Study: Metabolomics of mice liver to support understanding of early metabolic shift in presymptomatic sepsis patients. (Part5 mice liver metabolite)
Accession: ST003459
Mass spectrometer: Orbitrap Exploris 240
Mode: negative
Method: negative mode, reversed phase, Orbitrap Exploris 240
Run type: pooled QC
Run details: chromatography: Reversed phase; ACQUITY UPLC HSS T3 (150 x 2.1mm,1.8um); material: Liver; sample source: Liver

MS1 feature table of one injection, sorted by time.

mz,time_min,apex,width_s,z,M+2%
332.894,1.35,4.2e4,3,-,-
290.172,1.35,4.2e4,3,-,-
368.059,1.36,2.4e5,3,1,-
114.031,1.36,9.6e4,3,-,-
97.004,1.36,7.4e4,3,-,-
189.957,1.37,1.8e5,3,-,-
181.925,1.37,1.4e5,3,-,-
225.934,1.37,1.1e5,3,-,-
219.899,1.37,6.7e4,3,-,-
235.963,1.37,6.5e4,3,-,-
161.004,1.37,5.7e4,3,-,-
274.152,1.37,5.2e4,4,-,-
254.935,1.37,5.1e4,3,-,-
173.963,1.37,5.1e4,3,-,-
238.911,1.37,5.1e4,3,-,-
207.009,1.37,4.0e4,3,-,-
157.968,1.37,4.0e4,2,-,-
213.910,1.37,4.0e4,2,-,-
140.010,1.37,3.9e4,3,-,-
300.040,1.38,1.9e5,3,-,-
166.029,1.38,1.3e5,3,-,-
146.082,1.39,2.8e5,3,-,-
152.120,1.39,1.9e5,3,-,-
126.881,1.39,1.6e5,5,-,-
180.973,1.39,1.2e5,14,-,-
170.871,1.39,1.2e5,5,-,-
136.910,1.39,1.1e5,5,-,-
128.878,1.39,1.0e5,5,-,-
339.838,1.39,9.6e4,13,-,-
172.868,1.39,8.1e4,5,-,-
273.121,1.39,7.3e4,3,-,-
349.868,1.39,6.9e4,9,-,-
105.019,1.39,6.8e4,3,-,-
315.949,1.39,5.7e4,4,-,-
334.011,1.39,4.5e4,3,-,-
138.907,1.39,4.3e4,5,-,-
246.955,1.39,4.0e4,3,-,-
261.073,1.41,2.6e5,3,1,7
558.065,1.41,1.2e5,3,-,-
246.110,1.41,9.9e4,3,-,-
256.955,1.41,8.6e4,11,-,-
215.068,1.41,6.2e4,3,-,-
205.840,1.42,2.9e5,4,-,-
161.850,1.42,1.2e5,4,-,-
163.847,1.42,1.2e5,4,-,-
209.834,1.42,9.6e4,4,-,-
199.899,1.42,8.2e4,5,-,-
187.874,1.42,8.0e4,3,-,-
301.905,1.42,4.6e4,3,-,-
207.924,1.42,4.1e4,2,-,-
213.873,1.42,3.9e4,4,-,-
219.846,1.43,1.9e5,10,-,-
233.078,1.43,1.5e5,3,-,-
219.863,1.43,1.1e5,3,-,-
180.900,1.43,8.3e4,6,-,-
129.867,1.43,6.1e4,4,-,-
511.793,1.43,5.5e4,4,1,-
175.072,1.43,5.4e4,3,-,-
343.995,1.44,1.0e5,23,1,-
476.003,1.45,1.6e5,3,-,-
486.032,1.45,1.3e5,5,1,-
302.147,1.45,1.1e5,3,1,-
501.951,1.45,1.0e5,3,-,-
440.026,1.45,9.0e4,5,-,-
503.948,1.45,8.2e4,3,1,-
441.034,1.45,7.5e4,5,-,-
429.997,1.45,7.0e4,7,1,29
185.057,1.45,5.2e4,3,-,-
478.000,1.45,5.1e4,3,-,-
161.046,1.46,2.5e5,5,1,-
283.078,1.46,2.4e5,3,-,-
219.099,1.46,2.1e5,3,-,-
203.067,1.46,1.3e5,3,-,-
142.051,1.46,1.1e5,3,-,-
246.109,1.46,8.8e4,3,-,-
400.092,1.46,8.0e4,3,-,-
502.178,1.46,7.7e4,2,-,-
555.090,1.46,6.1e4,2,1,-
384.072,1.46,3.9e4,3,-,-
259.986,1.47,2.3e5,3,-,-
417.917,1.47,2.1e5,3,1,-
249.958,1.47,1.4e5,3,-,-
220.083,1.47,1.3e5,5,-,-
267.994,1.47,1.3e5,3,-,-
239.930,1.47,1.1e5,5,-,-
214.989,1.47,1.1e5,3,-,-
388.058,1.47,1.1e5,3,-,-
258.979,1.47,7.6e4,3,-,-
329.045,1.47,7.5e4,3,-,-
241.926,1.47,6.8e4,3,-,-
266.088,1.47,6.3e4,3,-,-
116.072,1.47,4.9e4,3,-,-
251.955,1.47,4.1e4,3,-,-
247.963,1.50,1.6e5,3,-,-
503.948,1.50,7.2e4,3,-,-
501.951,1.50,6.9e4,3,-,-
237.934,1.51,2.8e5,3,-,-
354.976,1.51,2.7e5,3,-,-
308.971,1.51,1.5e5,5,1,29
319.000,1.51,1.3e5,4,-,-
365.005,1.51,1.2e5,3,1,-
380.924,1.51,1.1e5,3,-,-
119.035,1.51,1.1e5,5,-,-
382.921,1.51,8.9e4,3,-,-
356.973,1.51,8.6e4,3,-,-
178.880,1.51,6.2e4,3,-,-
367.954,1.51,6.0e4,3,-,-
348.941,1.51,5.2e4,3,-,-
265.851,1.51,4.4e4,12,-,-
197.902,1.52,2.7e5,4,-,-
219.845,1.52,1.7e5,4,-,-
163.847,1.52,1.4e5,5,-,-
229.874,1.52,1.3e5,4,-,-
161.850,1.52,1.3e5,4,-,-
219.863,1.52,1.2e5,3,-,-
221.842,1.52,1.2e5,4,-,-
209.834,1.52,1.1e5,3,-,-
199.899,1.52,1.0e5,5,-,-
238.875,1.52,1.0e5,3,-,-
255.822,1.52,9.9e4,4,-,-
187.874,1.52,9.7e4,5,-,-
123.902,1.52,9.5e4,4,-,-
153.912,1.52,8.6e4,4,-,-
129.867,1.52,8.3e4,5,-,-
189.870,1.52,8.0e4,6,-,-
148.879,1.52,7.7e4,3,-,-
228.846,1.52,7.6e4,4,-,-
223.902,1.52,7.5e4,4,-,-
303.922,1.52,6.5e4,4,-,-
248.904,1.52,6.4e4,3,-,-
281.923,1.52,5.4e4,3,-,-
123.878,1.52,5.2e4,5,-,-
165.844,1.52,5.2e4,5,-,-
213.873,1.52,5.1e4,5,-,-
220.909,1.52,5.1e4,4,-,-
141.913,1.52,4.7e4,5,-,-
210.879,1.52,4.4e4,4,-,-
143.884,1.52,4.3e4,5,-,-
240.872,1.52,4.0e4,4,-,-
169.907,1.52,3.9e4,5,-,-
137.899,1.53,2.8e5,5,-,-
116.929,1.53,2.1e5,7,-,-
287.926,1.53,1.9e5,5,-,-
173.926,1.53,6.7e4,4,-,-
133.907,1.53,5.1e4,6,-,-
293.885,1.53,4.8e4,5,-,-
265.890,1.53,4.0e4,5,-,-
130.062,1.54,1.8e5,3,-,-
100.934,1.54,1.8e5,3,-,-
170.941,1.54,1.5e5,50,-,-
203.067,1.54,1.4e5,3,-,-
549.168,1.54,1.1e5,2,-,-
229.937,1.54,1.1e5,7,-,-
154.947,1.54,9.5e4,22,-,-
277.976,1.54,4.6e4,3,-,-
141.936,1.54,4.5e4,4,-,-
352.854,1.54,4.4e4,5,-,-
200.933,1.54,4.4e4,20,-,-
254.015,1.55,2.2e5,3,-,-
191.020,1.55,2.2e5,3,-,-
232.931,1.55,2.1e5,3,-,-
287.002,1.55,2.0e5,3,-,-
188.941,1.55,1.7e5,3,-,-
129.019,1.55,1.6e5,3,-,-
216.099,1.55,1.5e5,3,-,-
208.986,1.55,1.4e5,2,-,-
142.999,1.55,1.3e5,2,-,-
111.009,1.55,1.3e5,2,-,-
479.000,1.55,1.1e5,4,-,-
143.952,1.55,9.1e4,6,-,-
157.931,1.55,8.9e4,3,-,-
355.009,1.55,8.8e4,3,-,-
185.947,1.55,8.3e4,6,-,-
304.115,1.55,7.6e4,2,-,-
288.005,1.55,7.5e4,2,-,-
113.989,1.55,6.1e4,3,-,-
236.005,1.55,5.3e4,3,-,-
299.919,1.55,5.1e4,8,-,-
191.050,1.55,5.0e4,3,-,-
186.934,1.55,5.0e4,6,-,-
85.030,1.55,4.8e4,2,-,-
189.940,1.55,4.8e4,3,-,-
210.983,1.55,4.7e4,2,-,-
128.035,1.55,4.3e4,3,-,-
229.083,1.55,4.0e4,3,-,-
315.885,1.56,2.5e5,3,-,-
317.882,1.56,1.4e5,3,-,-
279.908,1.56,9.9e4,3,-,-
325.913,1.56,9.0e4,3,-,-
289.937,1.56,8.2e4,5,-,-
253.131,1.56,6.8e4,2,-,-
335.942,1.56,4.7e4,3,-,-
185.845,1.58,4.3e4,6,-,-
71.014,1.59,7.4e4,5,-,-
257.879,1.60,1.7e5,3,-,-
259.876,1.60,1.1e5,3,-,-
177.913,1.60,9.8e4,4,-,-
222.911,1.60,8.5e4,3,-,-
159.011,1.60,7.4e4,3,-,-
215.937,1.60,7.2e4,5,-,-
